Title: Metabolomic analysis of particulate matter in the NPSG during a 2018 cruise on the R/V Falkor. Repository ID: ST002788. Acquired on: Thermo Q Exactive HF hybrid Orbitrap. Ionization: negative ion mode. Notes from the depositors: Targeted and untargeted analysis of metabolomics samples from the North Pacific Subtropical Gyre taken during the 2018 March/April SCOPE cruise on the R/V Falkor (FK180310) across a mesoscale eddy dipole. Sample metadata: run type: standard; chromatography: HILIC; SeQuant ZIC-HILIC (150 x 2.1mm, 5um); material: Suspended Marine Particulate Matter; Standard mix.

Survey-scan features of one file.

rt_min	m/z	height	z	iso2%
13.27	439.097	1.4e5	-	-
13.28	85.028	1.3e5	-	-
13.28	146.024	7.9e4	-	-
13.30	146.035	1.9e5	-	-
13.30	482.103	1.8e5	-	-
13.30	117.003	8.6e4	-	-
13.31	163.062	5.1e5	-	-
13.31	97.040	2.3e5	-	-
13.31	161.046	2.1e5	-	-
13.31	149.046	2.1e5	-	-
13.31	311.085	1.5e5	-	-
13.31	96.008	1.4e5	-	-
13.31	166.061	1.3e5	-	-
13.31	89.023	8.3e4	-	-
13.33	122.035	6.4e5	-	-
13.33	121.051	6.1e5	-	-
13.33	157.051	5.8e5	-	-
13.33	82.029	5.7e5	-	-
13.33	66.009	5.6e5	-	-
13.33	171.067	5.6e5	-	-
13.33	123.055	5.6e5	-	-
13.33	150.066	5.4e5	-	-
13.33	133.051	5.1e5	-	-
13.33	107.024	5.1e5	-	-
13.33	147.067	4.9e5	-	-
13.33	82.040	4.9e5	-	-
13.33	175.062	4.7e5	-	-
13.33	162.066	4.4e5	-	-
13.33	90.009	4.3e5	-	-
13.33	186.078	3.9e5	-	-
13.33	65.997	3.9e5	-	-
13.33	189.077	3.7e5	-	-
13.33	110.035	3.7e5	-	-
13.33	95.024	3.7e5	-	-
13.33	124.051	3.4e5	-	-
13.33	160.051	3.4e5	-	-
13.33	121.040	3.3e5	-	-
13.33	198.078	3.3e5	-	-
13.33	144.056	3.2e5	-	-
13.33	173.045	3.1e5	-	-
13.33	93.008	3.1e5	-	-
13.33	177.077	3.0e5	-	-
13.33	172.062	2.9e5	-	-
13.33	96.969	2.8e5	-	-
13.33	202.073	2.7e5	-	-
13.33	146.071	2.7e5	-	-
13.33	187.062	2.6e5	-	-
13.33	125.035	2.5e5	-	-
13.33	133.040	2.3e5	-	-
13.33	173.082	2.1e5	-	-
13.33	216.089	2.1e5	-	-
13.33	190.073	2.0e5	-	-
13.33	184.062	1.9e5	-	-
13.33	152.046	1.8e5	-	-
13.33	99.019	1.7e5	-	-
13.33	116.024	1.6e5	-	-
13.33	150.030	1.6e5	-	-
13.33	191.056	1.6e5	-	-
13.33	75.008	1.5e5	-	-
13.33	161.082	1.5e5	-	-
13.33	94.029	1.5e5	-	-
13.33	164.082	1.5e5	-	-
13.33	165.077	1.4e5	-	-
13.33	134.071	1.4e5	-	-
13.33	203.093	1.4e5	-	-
13.33	111.019	1.3e5	-	-
13.33	100.039	1.3e5	-	-
13.33	200.094	1.3e5	-	-
13.33	96.056	1.2e5	-	-
13.33	110.043	1.2e5	-	-
13.33	158.007	9.8e4	-	-
13.33	213.089	8.3e4	-	-
13.34	100.984	2.2e5	-	-
13.39	60.973	1.2e5	-	-
13.40	207.953	1.2e5	-	-
13.40	157.015	1.2e5	-	-
13.43	99.044	9.7e4	-	-
13.45	159.067	4.0e5	-	-
13.45	249.970	1.4e5	-	-
13.45	191.093	1.1e5	-	-
13.46	117.018	1.2e5	-	-
13.46	311.398	1.1e5	-	-
13.48	312.896	1.1e5	-	-
13.48	135.055	8.7e4	-	-
13.51	84.008	1.5e5	-	-
13.51	230.955	8.5e4	-	-
13.54	61.002	4.7e5	-	-
13.54	311.898	1.3e5	-	-
13.54	256.947	8.6e4	-	-
13.55	425.081	1.8e5	-	-
13.55	115.039	1.1e5	-	-
13.55	213.073	1.1e5	-	-
13.57	105.045	6.5e5	-	-
13.57	118.040	6.3e5	-	-
13.57	163.062	6.0e5	-	-
13.57	157.051	5.9e5	-	-
13.57	82.029	5.6e5	-	-
13.57	150.066	5.2e5	-	-
13.57	123.055	4.9e5	-	-
13.57	81.045	4.8e5	-	-
13.57	107.024	4.7e5	-	-
13.57	140.965	4.4e5	-	-
13.57	93.008	4.1e5	-	-
13.57	90.009	4.1e5	-	-
13.57	111.055	4.1e5	-	-
13.57	175.062	4.0e5	-	-
13.57	124.051	3.9e5	-	-
13.57	177.077	3.7e5	-	-
13.57	121.040	3.5e5	-	-
13.57	137.035	3.4e5	-	-
13.57	86.024	3.4e5	-	-
13.57	61.027	2.9e5	-	-
13.57	161.046	2.8e5	-	-
13.57	173.046	2.7e5	-	-
13.57	172.062	2.6e5	-	-
13.57	119.024	2.2e5	-	-
13.57	560.876	2.1e5	-	-
13.57	74.024	2.0e5	-	-
13.57	201.077	1.8e5	-	-
13.57	158.046	1.3e5	-	-
13.57	147.029	1.1e5	-	-
13.57	127.039	9.7e4	-	-
13.58	186.078	3.3e5	-	-
13.58	138.066	3.0e5	-	-
13.58	108.019	2.7e5	-	-
13.58	61.009	1.5e5	-	-
13.58	100.039	1.4e5	-	-
13.58	134.985	1.3e5	-	-
13.60	111.019	1.9e5	-	-
13.60	367.036	1.5e5	-	-
13.60	96.008	1.2e5	-	-
13.60	134.986	1.0e5	-	-
13.60	83.993	8.1e4	-	-
13.61	171.138	6.6e4	-	-
13.63	227.330	1.8e5	-	-
13.63	103.039	9.5e4	-	-
13.64	346.872	1.5e5	-	-
13.64	310.898	1.3e5	-	-
13.66	60.974	1.8e5	-	-
13.66	158.007	9.0e4	-	-
13.66	94.963	8.6e4	-	-
13.67	145.051	6.0e5	-	-
13.67	130.040	5.3e5	-	-
13.67	148.051	4.1e5	-	-
13.69	171.991	1.5e5	-	-
13.69	158.963	1.4e5	-	-
13.72	76.997	1.1e5	-	-
13.73	259.023	6.1e5	-	-
13.73	223.046	1.2e5	-	-
13.73	311.898	1.1e5	-	-
13.73	312.398	8.2e4	-	-
13.75	61.027	2.6e5	-	-
13.75	115.039	9.3e4	-	-
13.76	60.967	6.4e5	-	-
13.76	254.698	9.1e4	-	-
13.76	143.070	8.3e4	-	-
13.78	114.019	1.1e5	-	-
13.79	85.028	9.9e4	-	-
13.82	403.556	1.2e5	-	-
13.82	311.398	7.8e4	-	-
13.84	118.040	4.5e5	-	-
13.84	131.035	4.3e5	-	-
13.84	175.062	3.2e5	-	-
13.84	121.040	2.0e5	-	-
13.84	125.035	1.2e5	-	-
13.84	146.035	1.1e5	-	-
13.84	96.056	1.1e5	-	-
13.84	202.073	9.2e4	-	-
13.85	134.986	1.2e5	-	-
13.87	249.970	1.3e5	-	-
13.87	111.019	1.0e5	-	-
13.87	100.039	8.1e4	-	-
13.87	161.046	8.0e4	-	-
13.87	157.015	7.6e4	-	-
13.88	208.949	1.5e5	-	-
13.88	129.091	1.2e5	-	-
13.90	66.009	1.6e5	-	-
13.90	191.093	8.7e4	-	-
13.90	147.029	8.0e4	-	-
13.91	115.039	1.3e5	-	-
13.91	108.056	7.2e4	-	-
13.93	60.974	1.8e5	-	-
13.93	134.985	9.8e4	-	-
13.94	196.927	4.6e5	-	-
13.94	252.921	4.1e5	-	-
13.96	210.908	2.9e5	-	-
13.97	118.040	3.3e5	-	-
13.99	338.831	5.8e5	-	-
13.99	189.078	2.5e5	-	-
13.99	160.051	1.5e5	-	-
14.00	337.835	6.1e5	-	-
14.00	148.051	5.6e5	-	-
14.00	131.035	5.2e5	-	-
14.00	159.067	4.1e5	-	-
14.00	61.027	3.4e5	-	-
14.00	124.050	3.4e5	-	-
14.00	171.067	3.2e5	-	-
14.00	133.051	2.9e5	-	-
14.00	90.009	2.3e5	-	-
14.02	352.811	2.5e5	-	-
14.03	86.024	5.4e5	-	-
14.03	81.045	4.9e5	-	-
14.03	82.040	4.7e5	-	-
14.03	80.964	4.3e5	-	-
14.03	97.029	3.6e5	-	-
14.03	91.021	3.3e5	-	-
14.03	138.943	2.9e5	-	-
14.03	98.023	2.7e5	-	-
14.03	198.919	2.7e5	-	-
14.03	74.024	2.2e5	-	-
14.05	434.815	4.2e5	-	-
14.06	326.848	5.3e5	-	-
14.06	292.895	4.8e5	-	-
14.06	332.838	4.3e5	-	-
14.06	60.947	3.9e5	-	-
14.06	81.952	3.6e5	-	-
14.06	100.959	3.5e5	-	-
14.06	625.793	3.4e5	-	-
14.06	234.907	2.6e5	-	-
14.06	61.036	2.5e5	-	-
14.08	510.799	4.0e5	-	-
14.08	227.328	3.8e5	-	-
14.08	95.951	3.0e5	-	-
14.08	548.747	2.8e5	-	-
14.08	228.880	2.2e5	-	-
14.09	227.331	4.6e5	-	-
14.09	220.890	2.6e5	-	-
14.11	60.957	3.3e5	-	-
14.11	96.888	3.1e5	-	-
14.11	198.927	2.1e5	-	-
14.11	428.810	1.8e5	-	-
14.12	103.998	4.6e5	-	-
14.12	560.876	2.5e5	-	-
14.14	325.849	5.9e5	2	-
14.14	276.865	3.0e5	-	-
14.14	336.846	2.9e5	-	-
14.14	227.881	2.7e5	-	-
14.14	73.028	1.9e5	-	-
14.15	283.264	2.1e5	-	-
14.17	147.067	2.5e5	-	-
14.17	450.779	2.3e5	-	-
14.17	277.864	2.1e5	-	-
14.18	258.874	4.5e5	-	-
14.18	136.051	4.2e5	-	-
14.18	171.067	3.2e5	-	-
14.18	219.893	2.6e5	-	-
14.18	61.005	1.5e5	-	-
14.20	257.878	4.0e5	-	-
14.21	276.885	2.4e5	-	-
14.21	95.979	1.8e5	-	-
14.23	272.855	3.7e5	-	-
14.23	139.936	1.7e5	-	-
14.24	130.040	5.2e5	-	-
14.24	60.870	5.1e5	-	-
14.24	123.055	3.2e5	-	-
14.24	238.879	2.9e5	-	-
14.26	66.009	5.9e5	-	-
14.26	82.029	5.8e5	-	-
14.26	122.035	5.4e5	-	-
14.26	274.888	5.0e5	-	-
14.26	148.051	5.0e5	-	-
14.26	157.051	4.0e5	-	-
14.26	65.997	3.9e5	-	-
14.26	110.035	3.1e5	-	-
14.26	98.023	2.7e5	-	-
14.26	162.066	2.6e5	-	-
14.26	111.055	2.4e5	-	-
14.26	177.078	1.8e5	-	-
14.26	121.028	1.4e5	-	-
14.29	140.932	1.8e5	-	-
14.30	129.055	1.6e5	-	-
14.32	210.908	3.7e5	-	-
14.33	195.931	6.2e5	-	-
14.33	176.932	3.7e5	-	-
14.33	96.977	2.5e5	-	-
14.33	84.008	1.6e5	-	-
14.33	227.326	1.6e5	-	-
14.35	249.970	1.4e5	-	-
14.36	268.899	1.4e5	-	-
14.36	95.951	1.3e5	-	-
14.38	196.927	4.6e5	-	-
14.38	107.024	2.4e5	-	-
14.38	253.922	1.4e5	-	-
14.38	157.015	1.3e5	-	-
14.38	93.008	1.2e5	-	-
14.39	254.918	1.6e5	-	-
14.42	160.051	1.0e5	-	-
14.44	252.921	3.8e5	-	-
14.44	61.017	1.7e5	-	-
14.47	61.037	1.1e5	-	-
14.47	166.054	1.1e5	-	-
14.47	103.039	9.4e4	-	-
14.48	114.935	3.9e5	-	-
14.48	101.059	1.2e5	-	-
14.50	60.982	6.0e5	-	-
14.51	61.027	2.1e5	-	-
14.51	125.899	1.5e5	-	-
14.51	346.872	1.3e5	-	-
14.51	147.029	6.5e4	-	-
14.53	135.970	9.1e4	-	-
14.55	227.326	1.5e5	-	-
14.55	60.979	1.4e5	-	-
14.55	134.984	1.1e5	-	-
14.56	61.009	1.5e5	-	-
14.56	83.993	1.1e5	-	-
14.58	161.082	1.0e5	-	-
14.62	84.008	1.2e5	-	-
14.64	208.949	1.2e5	-	-
14.65	310.898	9.0e4	-	-
14.67	111.008	4.3e5	-	-
14.67	60.957	2.0e5	-	-
14.67	80.916	1.1e5	-	-
14.68	174.012	3.2e5	-	-
14.68	76.997	1.4e5	-	-
14.68	199.170	1.3e5	-	-
14.68	194.978	9.6e4	-	-
14.70	60.870	4.4e5	-	-
14.70	122.035	4.3e5	-	-
14.70	133.051	3.7e5	-	-
14.70	107.024	3.6e5	-	-
14.70	175.062	3.6e5	-	-
14.70	189.078	2.8e5	-	-
14.70	161.046	2.1e5	-	-
14.70	116.024	2.0e5	-	-
14.70	119.024	1.7e5	-	-
14.70	213.089	1.2e5	-	-
14.71	100.039	1.1e5	-	-
14.71	78.958	1.1e5	-	-
14.71	96.008	8.8e4	-	-
14.71	200.094	7.4e4	-	-
14.73	158.046	1.1e5	-	-
14.73	117.018	1.1e5	-	-
14.73	184.062	1.1e5	-	-
14.73	158.963	8.5e4	-	-
14.74	114.018	1.7e5	-	-
14.74	157.000	1.2e5	-	-
14.74	348.870	1.1e5	-	-
14.74	107.933	6.2e4	-	-
14.76	121.051	5.8e5	-	-
14.76	105.045	4.8e5	-	-
14.76	163.062	4.6e5	-	-
14.76	82.040	4.1e5	-	-
14.76	157.051	4.0e5	-	-
14.76	171.067	3.9e5	-	-
14.76	124.051	3.2e5	-	-
14.76	138.066	2.1e5	-	-
14.76	149.046	2.1e5	-	-
14.76	187.062	2.0e5	-	-
14.76	125.035	1.9e5	-	-
14.76	172.062	1.8e5	-	-
14.76	216.089	1.8e5	-	-
14.76	137.035	1.8e5	-	-
14.76	111.019	1.6e5	-	-
14.76	138.030	1.3e5	-	-
14.76	135.055	1.3e5	-	-
14.76	139.050	1.2e5	-	-
14.76	69.008	1.1e5	-	-
14.76	94.029	1.1e5	-	-
14.76	150.030	1.0e5	-	-
14.76	99.044	1.0e5	-	-
14.76	120.019	9.4e4	-	-
14.76	164.082	9.4e4	-	-
14.76	178.062	8.7e4	-	-
14.77	60.967	5.7e5	-	-
14.77	130.040	4.1e5	-	-
14.79	131.035	5.9e5	-	-
14.79	90.009	3.2e5	-	-
14.79	61.017	2.6e5	-	-
14.79	146.071	2.1e5	-	-
14.79	61.009	1.5e5	-	-
14.79	60.974	1.4e5	-	-
14.79	99.019	1.4e5	-	-
14.79	133.040	1.3e5	-	-
14.79	201.077	1.3e5	-	-
14.79	158.007	1.0e5	-	-
14.79	156.056	8.8e4	-	-
14.79	103.039	8.0e4	-	-
14.80	162.066	2.7e5	-	-
14.80	185.082	1.2e5	-	-
14.80	152.046	1.2e5	-	-
14.80	203.093	1.0e5	-	-
14.80	164.046	9.7e4	-	-
14.82	68.013	5.8e5	-	-
14.82	92.024	5.6e5	-	-
14.82	136.051	5.4e5	-	-
14.82	60.869	5.1e5	-	-
14.82	82.029	4.4e5	-	-
14.82	150.066	3.8e5	-	-
14.82	88.987	2.5e5	-	-
14.82	177.077	1.8e5	-	-
14.82	166.061	1.4e5	-	-
14.82	113.034	9.6e4	-	-
14.82	165.077	9.4e4	-	-
14.83	346.872	1.2e5	-	-
14.83	208.949	1.1e5	-	-
14.83	128.034	8.3e4	-	-
14.85	192.972	6.1e5	-	-
14.86	128.967	2.8e5	-	-
14.86	186.958	1.9e5	-	-
14.86	194.969	1.1e5	-	-
